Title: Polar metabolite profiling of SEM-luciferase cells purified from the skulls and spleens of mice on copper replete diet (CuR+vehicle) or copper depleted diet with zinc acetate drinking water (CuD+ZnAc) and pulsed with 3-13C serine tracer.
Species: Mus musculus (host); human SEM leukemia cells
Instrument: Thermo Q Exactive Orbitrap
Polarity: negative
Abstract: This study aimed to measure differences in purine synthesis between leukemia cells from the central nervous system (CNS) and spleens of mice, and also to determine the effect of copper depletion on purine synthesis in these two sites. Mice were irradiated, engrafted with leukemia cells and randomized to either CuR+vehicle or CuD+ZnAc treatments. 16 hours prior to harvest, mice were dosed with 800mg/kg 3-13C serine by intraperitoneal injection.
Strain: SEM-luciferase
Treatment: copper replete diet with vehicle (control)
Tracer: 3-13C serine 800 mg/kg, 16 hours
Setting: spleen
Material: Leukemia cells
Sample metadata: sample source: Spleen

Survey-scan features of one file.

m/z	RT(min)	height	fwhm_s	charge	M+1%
141.031	10.90	1.2e5	27	-	-
311.027	10.90	1.0e5	12	-	-
121.041	10.90	9.8e4	21	-	-
301.021	10.90	9.6e4	10	-	-
137.998	10.90	9.3e4	14	-	-
245.031	10.92	1.7e6	15	1	11
335.008	10.92	1.5e6	12	1	10
197.997	10.92	8.8e5	14	-	-
197.911	10.92	2.6e5	13	-	-
175.062	10.92	2.1e5	98	-	-
394.993	10.92	2.1e5	35	-	-
196.979	10.92	1.1e5	13	-	-
246.991	10.94	3.1e5	9	-	-
197.972	10.94	2.0e5	12	-	-
167.035	10.94	1.7e5	28	-	-
393.069	10.94	1.6e5	15	-	-
113.000	10.94	1.6e5	58	-	-
254.989	10.94	1.3e5	19	-	-
146.025	10.94	1.3e5	8	-	-
95.014	10.94	1.2e5	20	-	-
123.015	10.94	1.1e5	20	-	-
303.018	10.96	1.5e6	13	1	11
319.012	10.96	6.7e5	13	-	-
334.011	10.96	4.6e5	10	-	-
459.907	10.96	3.6e5	44	-	-
337.023	10.96	3.0e5	9	-	-
318.016	10.96	2.2e5	11	-	-
263.022	10.96	2.1e5	10	-	-
337.332	10.96	2.1e5	64	-	-
291.017	10.96	1.8e5	12	-	-
245.067	10.96	1.3e5	16	-	-
152.981	10.96	1.2e5	30	-	-
276.037	10.96	9.5e4	9	-	-
149.010	10.97	4.5e5	15	-	-
213.041	10.97	3.8e5	21	-	-
302.021	10.97	3.1e5	14	-	-
295.032	10.99	9.8e5	14	-	-
153.991	10.99	5.2e5	34	-	-
343.032	10.99	4.4e5	16	-	-
276.045	10.99	1.6e5	13	-	-
201.077	10.99	1.4e5	48	-	-
579.964	10.99	1.1e5	8	-	-
184.986	11.01	3.9e5	18	-	-
313.021	11.01	2.7e5	16	-	-
231.052	11.01	2.7e5	23	-	-
303.084	11.01	2.1e5	12	-	-
232.010	11.01	1.6e5	43	-	-
184.062	11.01	1.2e5	12	-	-
417.069	11.01	1.1e5	7	-	-
88.988	11.03	2.3e6	29	-	-
461.905	11.03	2.1e5	35	-	-
156.013	11.03	2.0e5	91	-	-
206.164	11.03	1.2e5	12	-	-
382.966	11.03	1.1e5	47	-	-
265.057	11.05	4.4e5	18	-	-
381.982	11.05	1.9e5	11	-	-
241.036	11.05	1.8e5	42	-	-
157.051	11.05	1.4e5	21	-	-
167.005	11.05	1.3e5	11	-	-
169.051	11.05	1.3e5	7	-	-
254.973	11.05	1.1e5	8	-	-
237.125	11.07	2.0e5	22	-	-
94.030	11.07	1.5e5	44	-	-
208.986	11.07	1.4e5	18	-	-
185.046	11.07	1.3e5	48	-	-
186.114	11.07	1.1e5	12	-	-
139.023	11.07	1.1e5	14	-	-
99.020	11.07	9.8e4	15	-	-
335.044	11.07	8.8e4	8	-	-
209.010	11.07	8.5e4	9	-	-
285.026	11.09	9.5e5	16	1	18
402.012	11.09	8.1e5	15	-	-
181.015	11.09	5.1e5	115	-	-
219.969	11.09	4.4e5	40	-	-
135.035	11.09	2.1e5	6	-	-
203.057	11.09	2.1e5	49	-	-
201.005	11.09	2.0e5	22	-	-
181.026	11.09	2.0e5	16	-	-
541.086	11.09	1.8e5	25	-	-
505.065	11.09	1.8e5	29	-	-
151.040	11.09	1.4e5	26	-	-
127.040	11.09	1.3e5	29	-	-
425.074	11.09	1.3e5	11	-	-
289.057	11.09	1.1e5	20	-	-
232.041	11.09	1.0e5	8	-	-
477.071	11.11	2.9e5	13	-	-
249.062	11.11	2.2e5	25	-	-
523.076	11.11	1.8e5	20	-	-
269.132	11.11	1.6e5	47	-	-
380.017	11.11	1.6e5	15	-	-
197.969	11.11	1.4e5	28	-	-
211.025	11.11	1.4e5	20	-	-
108.046	11.11	1.3e5	12	-	-
191.057	11.11	1.2e5	11	-	-
112.052	11.11	1.2e5	9	-	-
87.045	11.11	1.1e5	12	-	-
379.090	11.13	6.3e5	83	-	-
235.046	11.13	3.7e5	24	-	-
125.900	11.13	2.0e5	35	-	-
122.968	11.13	1.5e5	28	-	-
